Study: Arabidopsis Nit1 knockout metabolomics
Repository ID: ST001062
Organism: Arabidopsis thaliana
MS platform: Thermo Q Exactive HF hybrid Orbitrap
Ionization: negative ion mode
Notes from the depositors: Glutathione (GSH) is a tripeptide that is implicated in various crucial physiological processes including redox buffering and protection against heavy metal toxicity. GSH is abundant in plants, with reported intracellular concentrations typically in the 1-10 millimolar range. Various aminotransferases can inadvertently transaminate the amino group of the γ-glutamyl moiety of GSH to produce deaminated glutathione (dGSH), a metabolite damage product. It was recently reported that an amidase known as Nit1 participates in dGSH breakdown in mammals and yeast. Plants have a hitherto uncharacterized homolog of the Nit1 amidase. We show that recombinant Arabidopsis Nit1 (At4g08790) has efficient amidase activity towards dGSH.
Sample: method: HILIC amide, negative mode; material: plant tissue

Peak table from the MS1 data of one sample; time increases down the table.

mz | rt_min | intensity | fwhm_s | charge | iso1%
102.948 | 0.02 | 2.8e6 | 3 | - | -
336.859 | 0.02 | 2.0e6 | 2 | - | -
180.899 | 0.02 | 8.1e5 | 7 | - | -
144.942 | 0.02 | 5.4e5 | 3 | - | -
172.867 | 0.02 | 3.1e5 | 7 | - | -
136.909 | 0.03 | 5.1e5 | 7 | - | -
170.870 | 0.03 | 4.3e5 | 9 | - | -
61.987 | 0.06 | 4.0e6 | 3 | - | -
61.987 | 0.10 | 4.3e6 | 9 | - | -
141.867 | 0.10 | 3.8e5 | 11 | - | -
61.987 | 0.22 | 4.3e6 | 3 | - | -
112.984 | 0.23 | 4.7e5 | 10 | - | -
61.987 | 0.31 | 4.3e6 | 5 | - | -
115.920 | 0.32 | 3.9e5 | 8 | - | -
112.984 | 0.33 | 5.0e5 | 8 | - | -
61.987 | 0.35 | 4.4e6 | 4 | - | -
115.920 | 0.38 | 4.4e5 | 4 | - | -
162.838 | 0.38 | 1.5e6 | 3 | - | -
112.984 | 0.39 | 5.2e5 | 2 | - | -
61.987 | 0.40 | 4.5e6 | 7 | - | -
128.034 | 0.40 | 2.2e6 | 5 | - | -
162.838 | 0.44 | 1.1e6 | 2 | - | -
61.987 | 0.47 | 4.5e6 | 6 | - | -
128.034 | 0.53 | 1.9e6 | 5 | - | -
112.984 | 0.54 | 4.9e5 | 10 | - | -
61.987 | 0.61 | 4.4e6 | 8 | - | -
101.933 | 0.61 | 4.4e5 | 11 | - | -
115.920 | 0.65 | 1.2e6 | 29 | - | -
100.932 | 0.66 | 4.0e6 | 24 | - | -
128.034 | 0.66 | 2.0e6 | 10 | - | -
116.927 | 0.66 | 1.4e6 | 26 | - | -
144.922 | 0.66 | 1.3e6 | 26 | - | -
162.838 | 0.66 | 7.8e5 | 6 | - | -
61.987 | 0.68 | 4.2e6 | 3 | - | -
61.987 | 0.71 | 3.9e6 | 2 | - | -
112.985 | 0.72 | 5.1e5 | 3 | - | -
162.838 | 0.73 | 7.6e5 | 8 | - | -
165.020 | 0.73 | 6.1e5 | 2 | 1 | 9
101.933 | 0.73 | 4.9e5 | 12 | - | -
237.017 | 0.73 | 3.1e5 | 2 | - | -
141.020 | 0.74 | 1.9e6 | 2 | 1 | 7
118.004 | 0.75 | 1.6e6 | 2 | 1 | 5
161.010 | 0.75 | 1.2e6 | 2 | 1 | 7
239.032 | 0.75 | 3.7e5 | 3 | 1 | 10
92.927 | 0.76 | 3.3e5 | 22 | - | -
61.987 | 0.76 | 4.5e6 | 8 | - | -
128.034 | 0.76 | 2.1e6 | 7 | - | -
146.965 | 0.76 | 1.1e6 | 38 | - | -
109.998 | 0.76 | 1.1e6 | 2 | - | -
116.024 | 0.76 | 1.1e6 | 2 | 1 | 7
119.946 | 0.76 | 7.0e5 | 46 | - | -
108.985 | 0.78 | 2.1e6 | 2 | 1 | 4
305.943 | 0.78 | 6.2e5 | 1 | - | -
144.019 | 0.78 | 4.7e5 | 3 | 1 | 7
81.974 | 0.78 | 3.3e5 | 2 | - | -
100.945 | 0.79 | 5.0e6 | 2 | - | -
183.926 | 0.79 | 4.3e5 | 2 | - | -
243.963 | 0.79 | 4.1e5 | 1 | - | -
117.020 | 0.79 | 3.8e5 | 3 | - | -
87.002 | 0.79 | 3.5e5 | 2 | - | -
220.887 | 0.80 | 4.0e5 | 1 | - | -
148.952 | 0.80 | 3.9e5 | 2 | - | -
118.015 | 0.81 | 4.3e5 | 2 | - | -
489.278 | 0.81 | 3.4e5 | 2 | 1 | 26
132.019 | 0.81 | 2.2e6 | 2 | 1 | 7
163.947 | 0.82 | 4.0e6 | 2 | 1 | 3
112.998 | 0.82 | 6.1e5 | 2 | - | -
83.990 | 0.82 | 3.6e5 | 2 | - | -
111.985 | 0.83 | 3.6e5 | 2 | - | -
92.927 | 0.83 | 3.2e5 | 4 | - | -
61.987 | 0.84 | 3.9e6 | 3 | - | -
195.920 | 0.85 | 1.6e6 | 2 | - | -
101.933 | 0.85 | 4.4e5 | 2 | - | -
168.020 | 0.85 | 3.9e5 | 2 | - | -
98.955 | 0.85 | 1.2e6 | 2 | - | -
155.143 | 0.85 | 8.5e5 | 2 | 1 | 10
243.124 | 0.85 | 8.5e5 | 2 | 1 | 12
135.001 | 0.85 | 5.9e5 | 2 | - | -
100.933 | 0.86 | 3.4e6 | 4 | - | -
165.040 | 0.88 | 5.7e5 | 4 | - | -
313.079 | 0.88 | 4.3e5 | 2 | - | -
239.060 | 0.89 | 5.8e5 | 3 | - | -
658.886 | 0.90 | 1.6e6 | 2 | 1 | 17
662.881 | 0.90 | 1.1e6 | 2 | 1 | 17
677.874 | 0.90 | 7.1e5 | 2 | - | -
650.854 | 0.90 | 7.1e5 | 2 | 1 | 14
675.877 | 0.90 | 6.2e5 | 2 | - | -
648.857 | 0.90 | 5.8e5 | 2 | 1 | 14
656.889 | 0.90 | 5.7e5 | 2 | 1 | 16
679.871 | 0.90 | 4.4e5 | 2 | - | -
149.968 | 0.90 | 3.9e5 | 2 | - | -
556.854 | 0.91 | 4.1e6 | 2 | 1 | 14
520.877 | 0.91 | 3.1e6 | 2 | 1 | 14
583.873 | 0.91 | 2.5e6 | 2 | 1 | 13
554.857 | 0.91 | 1.6e6 | 2 | 1 | 13
524.871 | 0.91 | 1.5e6 | 2 | 1 | 15
518.880 | 0.91 | 1.4e6 | 2 | 1 | 15
587.867 | 0.91 | 1.3e6 | 2 | 1 | 13
562.845 | 0.91 | 1.2e6 | 2 | 1 | 11
581.876 | 0.91 | 1.1e6 | 2 | 1 | 13
